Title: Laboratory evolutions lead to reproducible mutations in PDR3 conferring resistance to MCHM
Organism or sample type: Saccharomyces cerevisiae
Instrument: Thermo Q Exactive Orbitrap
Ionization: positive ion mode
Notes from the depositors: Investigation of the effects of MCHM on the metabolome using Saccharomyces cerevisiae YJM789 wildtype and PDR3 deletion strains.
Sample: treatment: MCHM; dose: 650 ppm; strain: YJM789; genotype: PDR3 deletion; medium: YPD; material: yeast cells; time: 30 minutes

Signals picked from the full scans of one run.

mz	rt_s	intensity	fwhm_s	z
313.163	242	5.0e4	8	-
253.180	242	3.7e4	6	-
156.102	243	6.4e4	6	-
146.093	243	5.8e4	4	-
83.052	244	2.4e5	6	-
82.973	244	6.0e4	6	-
169.123	245	5.6e4	15	-
258.279	245	4.1e4	8	-
403.233	245	7.6e4	18	-
269.211	245	6.2e4	18	-
73.066	245	4.6e4	8	-
369.352	246	2.8e5	9	1
114.074	246	1.3e5	14	-
279.159	246	1.0e5	22	-
199.170	246	8.0e4	16	-
292.285	246	7.6e4	5	-
392.288	246	7.2e4	18	-
191.164	246	6.5e4	18	-
83.086	246	6.1e4	7	-
127.076	246	6.0e4	6	-
133.086	246	5.1e4	9	-
209.154	246	5.0e4	6	-
271.227	247	6.0e4	14	-
137.133	247	4.7e4	13	-
303.290	248	6.8e4	18	-
338.218	248	6.0e4	19	-
127.112	248	5.8e4	18	-
327.216	249	4.8e4	9	-
373.186	249	3.7e5	10	1
391.284	249	2.7e5	137	-
275.258	249	2.1e5	19	-
303.144	249	1.7e5	9	-
285.133	249	1.5e5	10	-
345.154	249	9.0e4	10	-
195.102	249	7.7e4	18	-
446.254	249	6.6e4	30	-
213.112	249	6.2e4	11	-
167.107	249	6.1e4	21	-
549.406	249	6.1e4	12	-
151.112	249	6.0e4	11	-
111.081	249	5.8e4	7	-
312.166	249	5.5e4	12	-
89.060	249	5.5e4	12	-
284.295	249	4.9e4	20	-
369.189	249	4.1e4	5	-
245.137	250	6.5e4	16	-
239.164	250	6.0e4	15	-
340.261	250	6.0e4	9	-
57.070	250	5.2e4	14	-
226.180	250	5.0e4	14	-
384.347	250	4.2e4	10	-
129.128	251	6.3e4	12	-
233.079	251	5.7e4	15	-
290.196	251	4.9e4	5	-
224.186	251	4.9e4	7	-
299.258	251	4.8e4	11	-
61.038	252	1.8e5	14	-
57.071	253	6.6e4	17	-
297.242	253	7.4e4	22	-
322.186	253	5.6e4	22	-
490.301	253	4.8e4	4	-
267.160	256	5.8e4	13	-
454.301	256	5.2e4	3	-
514.322	256	5.1e4	5	-
344.316	257	4.7e4	6	-
140.068	257	4.7e5	30	-
229.166	257	2.0e5	31	-
268.104	257	1.1e5	48	-
89.072	257	9.8e4	26	-
291.253	257	5.2e4	18	-
133.106	257	5.2e4	7	-
106.951	261	7.7e4	10	-
520.312	261	5.8e4	5	-
95.025	261	5.7e4	12	-
286.165	261	5.6e4	10	-
126.067	261	7.1e4	47	-
111.081	261	5.6e4	17	-
344.207	261	5.5e4	6	-
369.226	261	5.4e4	20	-
314.269	261	4.9e4	9	-
508.312	262	4.0e4	10	-
480.281	263	7.1e4	16	-
398.239	263	5.9e4	14	-
149.064	263	5.5e4	8	-
356.192	263	5.4e4	18	-
120.056	263	5.4e4	18	-
364.197	263	5.4e4	6	-
403.233	263	5.4e4	7	-
98.097	263	5.0e4	9	-
404.337	263	5.0e4	6	-
71.061	263	4.8e4	5	-
223.118	264	6.2e4	37	-
145.097	264	5.4e4	7	-
241.144	265	5.4e4	34	-
96.045	265	5.5e4	4	-
123.092	265	4.9e4	8	-
142.123	265	4.5e4	6	-
138.103	266	7.5e4	36	-
408.223	266	6.4e4	35	-
300.181	266	5.0e4	10	-
506.296	266	4.8e4	10	-
60.047	267	8.3e4	14	-
393.377	267	5.4e4	9	-
89.072	268	9.0e4	20	-
160.134	268	6.2e4	17	-
452.322	268	4.9e4	7	-
366.213	268	4.9e4	6	-
158.041	269	6.9e4	13	-
514.322	269	6.3e4	13	-
60.047	269	5.4e4	14	-
195.138	269	6.4e4	34	-
707.440	269	5.0e4	6	-
322.186	269	4.9e4	6	-
291.253	270	5.2e4	6	-
344.207	271	4.9e4	6	-
137.108	273	6.8e4	19	-
286.202	273	5.8e4	7	-
145.097	273	5.2e4	6	-
586.380	273	5.1e4	11	-
126.128	273	4.9e4	8	-
504.317	273	4.5e4	12	-
223.154	273	4.2e4	4	-
314.269	273	5.6e4	6	-
89.060	273	5.5e4	31	-
227.164	273	4.7e4	10	-
324.238	273	4.6e4	9	-
59.050	275	5.0e4	10	-
102.132	276	7.5e4	7	-
114.103	276	7.2e4	13	-
421.262	276	6.5e4	36	-
399.272	276	6.4e4	18	-
111.056	276	5.6e4	6	-
364.197	276	4.8e4	15	-
372.223	276	4.7e4	6	-
139.123	276	4.7e4	9	-
558.349	277	5.0e4	5	-
142.123	277	4.8e4	4	-
352.306	277	6.1e4	12	-
246.243	277	5.4e4	3	-
237.149	277	4.7e4	9	-
344.243	281	5.9e4	25	-
195.138	281	5.8e4	13	-
117.139	281	5.3e4	8	-
253.144	281	4.9e4	6	-
506.296	281	4.8e4	6	-
537.535	281	4.5e4	6	-
111.081	282	5.5e4	8	-
114.103	283	6.6e4	12	-
289.238	283	6.3e4	44	-
514.322	283	4.9e4	14	-
492.317	284	5.5e4	6	-
120.081	285	6.3e4	14	-
192.175	286	5.1e4	14	-
125.108	287	6.3e4	15	-
334.338	287	6.1e4	11	-
160.133	287	5.8e4	19	-
404.337	287	5.8e4	25	-
231.252	287	5.6e4	14	-
57.070	287	4.9e4	30	-
119.126	288	5.0e4	10	-
159.124	289	5.0e4	11	-
138.092	289	5.9e4	4	-
614.484	290	5.1e4	8	-
80.994	291	6.6e4	9	-
469.393	291	5.7e4	20	-
372.275	292	6.2e4	11	-
142.123	292	6.2e4	14	-
267.160	292	5.9e4	34	-
681.484	292	5.8e4	12	-
382.317	292	5.3e4	18	-
314.269	292	5.3e4	11	-
315.179	292	5.2e4	14	-
282.299	292	4.7e4	7	-
480.281	293	5.5e4	16	-
506.333	295	6.2e4	15	-
126.128	295	5.0e4	5	-
268.212	296	5.4e4	5	-
